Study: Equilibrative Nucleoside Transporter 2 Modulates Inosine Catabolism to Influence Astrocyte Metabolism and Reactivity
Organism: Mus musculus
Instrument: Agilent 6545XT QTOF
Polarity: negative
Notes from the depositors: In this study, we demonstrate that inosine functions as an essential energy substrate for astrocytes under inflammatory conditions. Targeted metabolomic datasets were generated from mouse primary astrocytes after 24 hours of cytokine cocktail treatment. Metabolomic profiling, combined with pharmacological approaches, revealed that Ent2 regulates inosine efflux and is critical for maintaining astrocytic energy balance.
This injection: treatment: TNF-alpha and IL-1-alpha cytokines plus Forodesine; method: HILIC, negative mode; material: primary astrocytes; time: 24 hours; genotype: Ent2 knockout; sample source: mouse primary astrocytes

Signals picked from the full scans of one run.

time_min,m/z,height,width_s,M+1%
7.51,156.9,4.4e2,56,-
7.51,234.0,4.0e2,3,-
7.53,79.0,1.7e3,10,-
7.56,234.0,3.7e2,4,-
7.59,1239.9,4.9e2,3,-
7.59,1239.6,4.8e2,3,-
7.60,1239.4,4.2e2,3,-
7.67,233.9,3.9e2,45,-
7.74,79.0,1.7e3,16,-
7.81,191.0,1.3e3,79,-
7.96,234.0,5.9e2,46,-
8.08,79.0,1.4e3,18,-
8.12,85.0,6.6e2,28,-
8.28,80.9,3.8e2,35,-
8.29,194.9,7.4e2,237,-
8.35,116.9,3.7e2,14,-
8.36,85.0,5.5e2,32,-
8.41,79.0,1.3e3,18,-
8.43,234.9,3.6e2,11,-
8.52,259.6,6.5e2,37,-
8.52,83.0,4.4e2,54,-
8.52,303.5,4.2e2,23,-
8.57,79.0,1.3e3,21,-
8.65,435.1,1.2e3,40,-
8.66,121.0,2.3e3,225,-
8.66,417.1,3.7e2,8,-
8.72,483.7,4.6e2,14,-
8.83,66.0,3.6e2,10,-
8.85,62.0,4.1e2,44,-
8.88,173.0,9.7e3,241,-
8.89,136.9,2.3e3,236,-
8.90,154.9,7.9e3,234,-
8.90,683.3,1.3e3,17,-
8.91,77.0,1.0e4,327,-
8.92,197.0,2.1e3,193,-
8.95,79.0,1.0e3,7,-
8.95,155.9,7.7e2,233,-
8.96,684.3,4.6e2,13,-
9.02,156.9,5.9e2,211,-
9.03,174.0,8.9e2,229,-
9.05,175.0,7.0e2,234,-
9.11,66.0,4.4e2,9,-
9.20,119.0,3.1e3,346,-
9.26,79.0,9.4e2,10,-
9.31,179.0,5.9e2,291,-
9.34,62.0,4.3e2,27,-
9.36,79.0,1.3e3,3,-
9.39,477.7,3.8e2,19,-
9.41,79.0,8.8e2,2,-
9.43,97.0,5.2e2,79,-
9.45,79.0,1.1e3,2,-
9.51,79.0,9.7e2,4,-
9.51,167.0,4.7e2,213,-
9.56,79.0,9.5e2,5,-
9.58,484.1,3.7e2,10,-
9.66,79.0,1.1e3,4,-
9.66,120.0,3.9e2,15,-
9.70,477.7,4.1e2,11,-
9.72,79.0,9.2e2,5,-
9.81,79.0,9.0e2,4,-
9.86,120.0,4.3e2,10,-
9.91,79.0,9.1e2,6,-
9.91,463.1,3.7e2,30,-
9.92,62.0,4.4e2,36,-
9.94,467.0,4.0e2,11,-
9.95,79.0,1.0e3,15,-
9.95,260.1,4.3e2,4,-
9.99,78.0,7.4e2,233,-
10.00,120.0,3.7e2,4,-
10.07,416.1,3.6e2,55,-
10.10,116.9,4.1e2,5,-
10.16,197.0,1.8e3,23,-
10.25,79.0,9.8e2,11,-
10.26,120.0,3.7e2,3,-
10.30,463.1,4.3e2,18,-
10.33,489.7,3.7e2,6,-
10.40,120.0,4.3e2,4,-
10.45,197.0,1.5e3,11,-
10.52,467.1,4.6e2,23,-
10.59,265.1,9.2e2,182,-
10.59,79.0,6.2e2,4,-
10.60,232.9,2.3e3,236,-
10.65,467.0,4.3e2,22,-
10.67,79.0,7.9e2,6,-
10.68,120.0,4.2e2,9,-
10.68,550.1,3.9e2,3,-
10.70,463.0,4.6e2,6,-
10.79,79.0,9.0e2,4,-
10.79,489.7,3.8e2,21,-
10.82,463.0,4.0e2,4,-
10.83,79.0,7.5e2,2,-
10.87,66.0,4.1e2,88,-
10.91,79.0,7.2e2,6,-
10.92,176.9,4.9e2,223,-
10.92,468.7,3.7e2,16,-
10.93,197.0,1.6e3,44,-
10.95,79.0,8.0e2,5,-
11.01,463.1,4.5e2,9,-
11.02,79.0,7.5e2,13,-
11.07,463.2,4.0e2,2,-
